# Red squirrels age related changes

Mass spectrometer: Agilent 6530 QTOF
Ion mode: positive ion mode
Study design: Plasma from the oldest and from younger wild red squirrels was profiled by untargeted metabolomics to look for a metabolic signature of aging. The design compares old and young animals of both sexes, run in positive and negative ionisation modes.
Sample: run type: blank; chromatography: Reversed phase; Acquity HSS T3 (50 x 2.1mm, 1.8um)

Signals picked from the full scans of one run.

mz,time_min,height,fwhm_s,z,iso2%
932.775,23.57,3.2e3,8,-,-
145.954,23.57,2.1e4,40,-,-
687.546,23.57,1.7e4,4,1,16
881.746,23.57,1.1e4,13,-,-
717.554,23.57,9.7e3,4,1,-
566.452,23.57,9.7e3,4,-,-
140.995,23.58,1.5e4,40,-,-
898.763,23.58,5.7e3,14,-,-
709.530,23.58,5.1e3,4,1,-
830.570,23.58,3.9e3,16,1,-
875.762,23.58,3.6e3,13,-,-
739.535,23.58,3.3e3,5,1,-
924.769,23.58,3.0e3,6,1,-
883.547,23.58,3.0e3,2,-,-
186.981,23.59,1.8e4,40,-,-
420.772,23.59,1.6e4,4,1,-
421.298,23.59,8.5e3,4,-,-
904.745,23.59,8.4e3,14,-,-
931.767,23.59,5.7e3,9,-,-
479.373,23.59,5.0e3,3,1,-
897.521,23.59,4.2e3,4,1,-
579.459,23.59,4.0e3,6,-,-
929.757,23.60,8.0e3,14,-,-
461.361,23.60,5.9e3,3,-,-
147.953,23.60,3.4e3,39,-,-
832.583,23.61,9.3e3,12,1,-
896.762,23.61,6.9e3,8,-,-
723.507,23.61,5.4e3,4,1,-
947.735,23.61,4.6e3,3,1,42
892.716,23.61,4.4e3,15,-,-
679.493,23.61,3.7e3,5,1,-
592.471,23.62,1.6e4,4,1,12
907.772,23.62,1.4e4,8,1,43
810.599,23.62,9.4e3,12,1,-
897.757,23.62,8.7e3,13,-,-
872.767,23.62,6.0e3,9,-,-
874.780,23.62,5.6e3,9,-,-
899.729,23.62,5.2e3,7,-,-
939.749,23.62,4.4e3,13,1,56
98.962,23.62,3.4e3,50,-,-
655.491,23.62,2.0e4,4,1,14
614.450,23.62,4.8e3,5,-,-
431.353,23.62,3.5e3,5,-,-
774.554,23.62,3.2e3,6,1,-
205.987,23.62,3.2e3,54,-,-
872.578,23.64,2.2e4,6,1,-
873.580,23.64,1.2e4,4,-,-
864.575,23.64,3.2e3,12,-,-
694.515,23.66,1.8e4,3,2,-
770.476,23.66,1.5e4,4,1,24
703.504,23.66,7.4e3,3,2,-
700.527,23.66,6.3e3,3,-,-
365.238,23.66,5.1e3,4,-,-
386.749,23.67,1.7e4,4,2,-
366.236,23.67,1.3e4,4,2,-
387.747,23.67,8.6e3,4,2,-
367.235,23.67,6.8e3,4,2,-
759.500,23.67,6.8e3,3,1,28
765.512,23.67,5.6e3,4,1,-
385.748,23.67,4.5e3,4,2,-
777.478,23.67,4.2e3,3,-,-
383.247,23.67,3.4e3,4,-,-
816.487,23.67,3.4e3,3,-,-
756.502,23.67,3.2e3,3,-,-
752.521,23.69,5.4e3,5,1,-
774.516,23.69,4.6e3,3,-,-
750.512,23.70,4.8e3,6,1,-
432.772,23.70,4.7e3,10,-,-
907.772,23.71,1.3e4,4,1,-
853.711,23.71,8.1e3,5,1,-
919.727,23.71,6.6e3,4,1,-
728.521,23.71,5.8e3,9,1,-
176.953,23.71,4.2e3,20,-,-
873.763,23.71,3.9e3,4,-,-
630.451,23.71,3.7e3,4,-,-
185.989,23.71,3.6e3,39,-,-
671.574,23.72,2.0e4,4,1,21
141.960,23.72,1.2e4,50,-,-
679.506,23.72,9.7e3,3,1,-
929.757,23.72,7.4e3,4,1,-
897.759,23.72,7.4e3,4,1,-
101.965,23.72,7.3e3,39,-,-
905.752,23.72,6.7e3,4,1,-
608.464,23.72,6.0e3,4,1,-
896.763,23.72,5.9e3,4,-,-
167.009,23.72,5.4e3,40,-,-
899.727,23.72,5.2e3,3,-,-
935.737,23.72,5.1e3,3,-,-
874.769,23.72,4.6e3,4,1,-
893.718,23.72,4.3e3,4,1,-
138.972,23.72,4.2e3,52,-,-
939.752,23.72,4.0e3,4,-,-
133.930,23.72,3.8e3,21,-,-
900.743,23.72,3.5e3,4,-,-
933.766,23.72,3.3e3,3,-,-
910.782,23.72,3.1e3,4,-,-
828.609,23.72,2.0e4,3,1,19
874.594,23.72,1.2e4,5,1,22
700.493,23.72,9.7e3,2,-,-
601.485,23.72,8.7e3,4,1,-
823.568,23.72,3.8e3,4,-,-
433.779,23.72,3.5e3,5,2,-
812.603,23.72,3.1e3,10,-,-
781.509,23.74,4.1e3,9,-,-
785.520,23.75,6.1e3,5,-,-
792.535,23.75,3.5e3,6,-,-
380.244,23.76,1.6e4,5,2,-
729.520,23.76,1.0e4,4,2,-
378.243,23.76,8.2e3,4,2,-
375.743,23.76,7.2e3,4,2,-
803.499,23.76,3.9e3,5,-,-
739.519,23.76,3.9e3,4,1,43
783.523,23.76,3.2e3,7,-,-
797.491,23.77,1.0e4,3,-,-
726.542,23.77,7.8e3,4,-,-
842.501,23.77,3.5e3,4,1,-
371.258,23.77,8.5e3,5,2,-
798.547,23.78,6.2e3,7,1,-
791.529,23.78,5.1e3,6,-,-
864.611,23.78,4.6e3,3,-,-
801.061,23.78,3.8e3,3,1,-
801.555,23.79,6.7e3,4,1,-
450.790,23.79,5.1e3,3,2,-
774.564,23.80,2.0e4,4,1,-
721.582,23.80,1.1e4,3,-,-
406.760,23.80,3.2e3,3,-,-
743.568,23.81,5.6e3,4,1,-
581.454,23.82,1.5e4,4,1,10
631.491,23.82,1.1e4,3,1,14
173.961,23.82,7.6e3,56,-,-
568.430,23.82,3.8e3,3,1,-
917.723,23.82,2.2e4,16,1,26
704.529,23.82,1.6e4,3,1,14
880.743,23.82,1.2e4,15,1,-
726.511,23.82,1.1e4,3,-,-
904.745,23.82,6.1e3,15,-,-
897.758,23.82,6.0e3,15,-,-
896.763,23.82,4.9e3,4,-,-
599.453,23.82,4.8e3,3,1,-
872.763,23.82,4.4e3,4,-,-
935.737,23.82,3.8e3,16,1,-
559.473,23.82,3.1e3,11,1,-
807.554,23.82,3.1e3,14,-,-
873.755,23.82,3.0e3,4,-,-
677.560,23.83,2.1e4,3,1,-
699.542,23.83,1.2e4,4,1,-
738.548,23.83,9.3e3,3,1,19
891.711,23.83,4.5e3,6,-,-
358.256,23.83,3.5e3,3,-,-
139.984,23.84,3.0e3,9,-,-
778.538,23.86,2.2e4,6,1,-
800.524,23.86,1.8e4,4,1,-
408.750,23.86,3.2e3,4,-,-
372.244,23.86,3.1e3,5,2,-
784.490,23.87,1.0e4,4,1,-
393.758,23.87,8.5e3,4,2,-
373.243,23.87,7.1e3,3,2,-
708.530,23.87,6.7e3,3,2,-
714.543,23.87,5.6e3,4,1,-
394.756,23.87,5.4e3,3,-,-
769.507,23.87,4.0e3,3,-,-
374.242,23.87,3.5e3,3,2,-
392.758,23.87,3.2e3,5,-,-
719.571,23.87,1.6e4,4,1,-
741.551,23.87,8.6e3,4,1,31
794.537,23.88,4.1e3,4,1,-
832.575,23.88,3.2e3,4,1,-
766.537,23.89,6.0e3,4,1,27
788.533,23.89,4.5e3,4,-,-
826.557,23.90,2.0e4,4,1,-
383.265,23.90,6.0e3,5,2,-
454.338,23.90,3.6e3,7,-,-
657.508,23.91,1.3e4,5,1,16
915.738,23.91,9.2e3,3,1,-
169.122,23.91,4.8e3,3,-,-
485.356,23.91,3.2e3,3,-,-
812.607,23.91,3.2e3,3,1,-
189.638,23.92,1.2e4,3,2,-
369.352,23.92,9.4e3,15,1,-
396.747,23.92,8.5e3,4,2,-
671.575,23.92,2.0e4,10,1,20
569.389,23.92,1.4e4,3,1,12
425.339,23.92,3.9e3,3,1,-
531.408,23.94,1.1e4,4,-,-
453.336,23.94,8.9e3,7,-,-
450.301,23.94,5.6e3,5,1,-
143.030,23.94,4.1e3,56,-,-
576.479,23.94,3.1e3,3,-,-
764.525,23.94,3.0e3,8,2,-
820.516,23.95,4.4e3,3,1,-
337.168,23.95,3.8e3,5,-,-
704.568,23.95,3.6e3,2,-,-
563.232,23.96,8.2e3,5,1,16
810.491,23.96,6.0e3,3,-,-
814.509,23.96,3.1e3,4,-,-
700.576,23.97,1.0e4,4,-,-
159.982,23.97,6.8e3,40,-,-
155.003,23.97,3.7e3,40,-,-
421.756,23.97,3.6e3,10,2,-
826.540,23.98,2.0e4,5,1,-
